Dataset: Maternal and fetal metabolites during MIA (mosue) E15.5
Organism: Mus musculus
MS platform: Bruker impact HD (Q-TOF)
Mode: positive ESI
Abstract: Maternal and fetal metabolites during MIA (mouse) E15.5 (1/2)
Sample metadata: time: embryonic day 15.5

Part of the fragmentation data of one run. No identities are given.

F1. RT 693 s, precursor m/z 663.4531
152.111,4 193.031,4 205.126,4 224.094,6 251.047,11 268.163,4 299.255,4 307.116,5 327.078,18 328.080,8 346.088,4 359.298,4 383.137,32 384.147,9 439.205,25 440.205,13 449.315,4 495.267,90 496.268,27 497.268,6 499.073,4 512.435,5 523.470,7 528.779,5 551.326,51 552.327,17 603.468,4 607.387,35 608.394,14 609.391,4 643.497,7 650.473,4 660.463,7 661.372,6 661.570,5 663.457,100

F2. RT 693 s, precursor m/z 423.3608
89.064,12 95.087,56 97.103,16 105.068,11 109.101,11 121.102,45 123.043,20 147.117,12 149.134,37 155.012,36 159.115,20 162.137,29 163.146,19 165.090,69 173.131,36 184.071,11 189.092,15 189.165,23 193.147,11 201.166,46 203.175,19 205.125,18 207.181,32 213.891,13 217.196,24 231.137,17 237.108,11 255.217,20 269.223,17 302.115,14 308.126,12 352.685,25 402.297,13 421.268,17 421.365,14 423.362,100

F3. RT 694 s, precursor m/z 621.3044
87.044,15 94.075,6 117.090,6 123.996,5 145.099,6 161.138,7 163.071,5 188.082,5 269.949,5 276.192,5 298.163,7 393.898,5 401.346,8 417.380,5 431.189,6 433.203,5 446.236,5 447.207,9 459.217,5 460.225,7 461.233,10 481.424,29 482.430,12 505.220,8 561.286,24 562.294,7 575.449,5 593.279,8 604.467,6 605.470,13 618.408,7 618.459,39 618.527,8 619.360,21 619.445,14 621.308,100

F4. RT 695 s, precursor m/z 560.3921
83.083,2 106.066,2 107.965,2 122.031,2 143.110,2 154.129,2 158.063,2 162.132,2 163.113,2 185.127,2 190.123,5 192.075,2 193.046,2 195.100,2 204.021,2 220.132,3 234.115,4 236.116,3 252.113,2 255.145,2 262.769,2 275.074,2 294.280,10 305.171,3 321.285,2 351.182,2 373.280,2 385.219,2 388.242,5 460.297,2 500.370,9 501.379,4 502.366,4 557.457,4 558.380,14 560.392,100

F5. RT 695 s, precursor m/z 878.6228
173.014,7 177.163,8 184.075,14 199.151,7 217.103,11 254.135,7 264.268,30 265.273,14 280.266,7 282.278,40 283.994,10 286.072,7 300.290,17 313.280,8 365.329,7 413.689,7 447.187,7 450.354,9 467.385,7 484.019,7 518.485,10 519.496,7 536.455,9 536.505,78 537.454,14 537.509,55 554.517,100 555.517,34 556.529,29 683.522,7 716.574,7 860.597,7 874.587,12 875.568,9 876.586,15 876.640,8

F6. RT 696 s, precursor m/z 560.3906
109.098,2 118.074,3 120.090,2 162.129,6 163.115,3 195.067,2 201.118,2 216.109,4 241.113,3 242.107,4 291.248,3 294.279,7 295.175,2 295.282,7 296.143,2 305.166,4 352.250,2 373.285,3 386.230,3 388.242,5 432.748,2 446.253,4 448.266,6 477.401,2 498.358,3 499.336,2 500.369,15 501.371,4 517.353,6 518.346,3 527.343,4 558.391,13 558.478,3 558.539,3 558.572,4 560.393,100

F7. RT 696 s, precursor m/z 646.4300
115.084,3 125.132,4 147.117,5 189.163,4 190.140,4 191.158,3 199.153,4 218.985,4 231.164,5 233.943,3 234.147,10 235.145,4 257.188,4 262.265,4 280.155,4 317.066,4 332.154,3 362.167,4 373.262,3 415.268,8 431.243,4 474.277,5 507.437,6 518.219,4 584.381,5 586.409,11 587.416,4 609.852,4 627.502,6 642.435,4 643.401,6 643.628,4 644.422,8 644.471,8 644.523,8 646.425,100

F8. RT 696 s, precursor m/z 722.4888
79.055,4 175.148,9 177.157,4 184.071,26 218.036,5 234.833,5 251.050,6 291.213,7 299.256,5 302.210,5 308.291,7 329.249,6 355.256,6 383.136,9 439.198,17 440.201,12 495.265,42 496.262,10 537.490,7 539.493,6 551.323,36 577.514,7 578.520,9 579.531,5 607.333,5 607.388,25 608.396,14 663.462,55 664.456,15 665.458,8 685.438,100 685.596,5 686.435,16 719.532,9 719.572,11 720.552,10

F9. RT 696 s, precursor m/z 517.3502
113.058,1 125.130,1 147.120,1 175.149,2 178.047,1 210.101,1 211.088,1 215.126,1 221.128,1 233.178,1 242.135,1 250.113,1 254.122,2 255.925,1 261.148,1 275.118,1 275.284,1 284.264,1 313.168,1 353.125,1 361.205,1 363.031,1 364.872,1 366.271,1 375.286,2 386.305,1 402.301,1 427.261,1 455.340,1 468.314,1 479.357,2 501.472,2 509.794,1 514.471,1 515.356,11 517.349,100

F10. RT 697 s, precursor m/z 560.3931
107.060,2 120.089,2 161.095,2 162.134,2 163.112,4 180.136,2 208.129,2 209.120,2 217.138,4 236.127,4 245.141,2 252.118,2 254.139,5 269.101,2 294.279,6 295.282,3 302.182,2 303.145,2 305.171,2 336.144,2 382.467,2 388.248,4 388.877,2 389.254,3 417.342,2 448.264,3 497.324,2 498.356,3 500.373,18 501.378,3 513.471,2 517.344,3 545.442,2 558.372,10 558.501,2 560.390,100

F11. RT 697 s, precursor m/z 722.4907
95.087,5 124.996,6 152.021,4 161.138,5 175.147,4 184.075,12 299.252,4 307.293,4 327.080,10 328.079,4 341.260,5 361.200,4 363.292,8 383.142,12 407.364,4 439.200,23 440.211,6 495.265,35 496.254,10 551.325,20 577.520,4 578.521,11 607.392,32 608.403,6 663.457,41 664.463,20 665.468,5 682.561,4 685.440,100 686.361,5 686.434,20 719.541,9 720.443,5 720.493,4 720.574,9 722.492,4

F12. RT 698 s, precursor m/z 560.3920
89.062,2 95.083,2 138.092,2 173.075,3 174.111,1 186.130,1 190.120,3 191.143,1 195.101,1 216.078,1 232.138,1 236.129,3 237.131,1 252.116,4 254.139,4 256.149,2 258.151,1 272.157,1 275.033,1 276.141,2 282.278,2 294.278,3 295.279,3 366.266,2 388.241,5 441.024,1 448.269,4 476.377,1 500.375,7 501.379,4 540.399,2 557.434,2 558.359,4 558.450,1 558.552,1 560.395,100
